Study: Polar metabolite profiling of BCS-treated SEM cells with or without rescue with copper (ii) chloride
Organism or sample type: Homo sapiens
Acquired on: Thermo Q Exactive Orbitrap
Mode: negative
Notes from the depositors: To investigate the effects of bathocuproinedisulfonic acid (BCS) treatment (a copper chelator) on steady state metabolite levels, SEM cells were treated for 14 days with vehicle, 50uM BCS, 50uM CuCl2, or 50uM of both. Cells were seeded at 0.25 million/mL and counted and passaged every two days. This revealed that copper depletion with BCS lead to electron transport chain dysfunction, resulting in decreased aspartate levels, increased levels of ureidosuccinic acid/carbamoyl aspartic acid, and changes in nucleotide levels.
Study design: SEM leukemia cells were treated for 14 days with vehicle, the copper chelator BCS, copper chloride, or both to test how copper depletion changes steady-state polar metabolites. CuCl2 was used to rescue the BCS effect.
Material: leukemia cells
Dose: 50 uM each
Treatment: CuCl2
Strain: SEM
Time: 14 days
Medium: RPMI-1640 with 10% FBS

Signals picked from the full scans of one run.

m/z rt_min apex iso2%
241.145 7.42 1.2e5 -
330.980 7.44 3.4e5 -
232.051 7.44 2.0e6 -
253.002 7.44 1.4e6 -
208.993 7.44 9.1e5 -
80.965 7.44 8.5e5 -
101.061 7.44 5.0e5 -
142.999 7.44 4.8e5 -
792.940 7.44 2.9e5 -
131.016 7.44 2.8e5 -
214.036 7.44 2.7e5 -
297.010 7.44 2.4e5 -
207.997 7.44 2.3e5 -
112.986 7.44 2.1e5 -
285.974 7.44 1.5e5 -
193.036 7.44 1.3e5 -
453.068 7.44 1.3e5 -
161.036 7.44 1.3e5 -
122.033 7.44 1.3e5 -
291.053 7.46 1.8e5 -
149.046 7.47 3.8e5 -
566.967 7.47 3.6e5 -
812.924 7.47 3.1e5 -
130.087 7.47 1.6e5 -
364.950 7.47 1.5e5 -
358.995 7.47 1.3e5 -
182.989 7.47 1.2e5 -
395.178 7.47 1.2e5 -
334.975 7.49 1.6e5 -
291.072 7.49 4.3e5 -
95.980 7.49 3.8e5 -
164.989 7.49 3.1e5 -
220.147 7.49 1.8e5 -
183.030 7.49 1.8e5 -
269.249 7.49 1.3e5 -
193.008 7.49 1.2e5 -
357.083 7.49 1.1e5 -
227.020 7.51 5.5e5 -
263.058 7.51 1.9e5 -
625.952 7.52 6.7e5 -
124.023 7.52 4.8e5 -
272.041 7.52 3.7e5 -
394.938 7.52 3.7e5 -
248.973 7.52 3.5e5 -
157.087 7.52 3.4e5 -
460.901 7.52 2.3e5 -
92.022 7.52 1.8e5 -
428.934 7.52 1.6e5 -
223.009 7.52 1.5e5 -
394.759 7.52 1.5e5 -
753.980 7.52 1.2e5 -
358.002 7.52 1.2e5 -
363.074 7.52 1.1e5 -
187.025 7.54 6.0e5 -
286.970 7.54 5.6e5 -
345.083 7.54 4.7e5 -
96.977 7.54 2.7e5 -
98.025 7.54 2.2e5 -
185.987 7.54 1.3e5 -
566.003 7.54 1.3e5 -
343.967 7.54 1.2e5 -
460.961 7.54 1.2e5 -
356.999 7.57 6.1e5 -
145.051 7.57 2.6e5 -
335.038 7.57 2.3e5 -
139.051 7.57 1.7e5 -
693.028 7.57 1.5e5 30
144.111 7.57 1.4e5 -
261.149 7.57 1.3e5 -
207.023 7.57 1.3e5 -
238.978 7.57 1.3e5 -
309.985 7.57 1.2e5 -
432.921 7.57 1.1e5 -
225.041 7.57 1.1e5 -
235.046 7.59 7.4e5 -
212.076 7.59 2.5e5 -
185.082 7.59 2.4e5 -
93.019 7.59 1.4e5 -
186.041 7.59 1.3e5 -
169.051 7.59 1.3e5 -
202.049 7.59 1.2e5 -
278.069 7.59 1.1e5 -
165.019 7.62 5.5e5 -
135.030 7.62 4.9e5 -
189.091 7.62 3.4e5 -
142.015 7.62 2.6e5 -
108.996 7.62 1.9e5 -
183.012 7.62 1.7e5 -
110.025 7.62 1.2e5 -
159.030 7.62 1.1e5 -
355.068 7.63 1.9e5 -
334.984 7.63 1.1e5 -
215.020 7.64 1.1e6 -
187.073 7.64 2.3e5 -
395.000 7.64 1.8e5 -
671.043 7.64 1.6e5 -
100.986 7.64 1.5e5 -
444.972 7.64 1.2e5 -
140.072 7.64 1.2e5 -
365.073 7.64 1.1e5 -
313.021 7.66 2.6e5 -
162.041 7.66 5.5e5 -
416.947 7.66 4.9e5 -
258.921 7.66 2.5e5 -
193.072 7.66 2.1e5 -
324.066 7.66 1.6e5 -
204.088 7.66 1.4e5 -
183.103 7.66 1.3e5 -
516.969 7.66 1.2e5 -
223.029 7.69 3.8e5 -
784.156 7.69 3.5e5 -
387.058 7.69 3.2e5 -
102.020 7.69 1.4e5 -
313.057 7.71 7.8e5 -
166.054 7.71 1.4e6 -
93.034 7.71 3.3e5 -
198.954 7.71 1.7e5 -
215.067 7.71 1.7e5 -
251.041 7.71 1.2e5 -
323.062 7.74 1.3e6 -
172.958 7.74 9.1e5 -
317.052 7.74 8.0e5 -
185.057 7.74 5.7e5 -
274.000 7.74 5.2e5 -
249.042 7.74 4.6e5 -
341.833 7.74 3.8e5 -
154.947 7.74 3.4e5 -
321.001 7.74 2.8e5 -
339.835 7.74 2.7e5 -
232.925 7.74 2.5e5 -
237.124 7.74 2.4e5 -
235.170 7.74 2.3e5 -
334.995 7.74 2.3e5 -
293.069 7.74 1.9e5 -
277.944 7.74 1.8e5 -
173.082 7.74 1.7e5 -
236.105 7.74 1.5e5 -
394.752 7.74 1.5e5 -
160.025 7.74 1.5e5 -
343.831 7.74 1.4e5 -
249.171 7.74 1.3e5 -
548.040 7.74 1.2e5 -
248.046 7.74 1.1e5 -
411.955 7.76 2.2e5 -
205.160 7.76 1.9e5 -
403.061 7.76 1.9e5 -
371.987 7.76 1.7e5 -
166.041 7.76 1.1e5 -
150.002 7.76 1.1e5 -
220.179 7.79 4.4e5 -
294.010 7.79 1.6e5 -
199.098 7.79 1.5e5 -
187.061 7.79 1.1e5 -
335.035 7.81 5.7e5 -
343.068 7.81 5.4e5 -
295.885 7.81 3.9e5 -
297.883 7.81 2.9e5 -
204.051 7.81 2.8e5 -
323.079 7.81 2.7e5 -
135.971 7.81 2.6e5 -
222.765 7.81 2.3e5 -
151.997 7.81 2.3e5 -
80.917 7.81 2.2e5 -
144.030 7.81 1.9e5 -
243.486 7.81 1.8e5 -
159.066 7.81 1.7e5 -
78.919 7.81 1.6e5 -
244.985 7.81 1.5e5 -
180.989 7.81 1.5e5 -
224.763 7.81 1.2e5 -
238.978 7.81 1.2e5 -
185.009 7.81 1.2e5 -
531.968 7.83 3.5e5 43
316.981 7.84 2.4e5 -
249.150 7.84 1.6e5 -
179.056 7.84 1.4e5 -
210.041 7.84 1.3e5 -
177.092 7.84 1.3e5 -
216.051 7.84 1.3e5 -
253.093 7.86 1.7e5 -
166.015 7.86 1.7e5 -
336.991 7.86 1.2e5 -
409.079 7.88 1.4e5 -
351.074 7.89 5.2e5 -
362.054 7.89 4.5e5 -
336.075 7.89 3.0e5 -
81.046 7.89 2.5e5 -
363.074 7.89 2.3e5 -
507.035 7.89 2.2e5 -
163.113 7.89 2.0e5 -
343.980 7.89 1.8e5 -
350.078 7.89 1.5e5 -
422.954 7.89 1.2e5 -
344.976 7.91 6.1e5 -
421.080 7.91 1.7e5 -
440.964 7.91 1.2e5 -
131.035 7.91 3.9e5 -
394.987 7.91 2.5e5 -
76.012 7.91 2.2e5 -
93.001 7.91 1.3e5 -
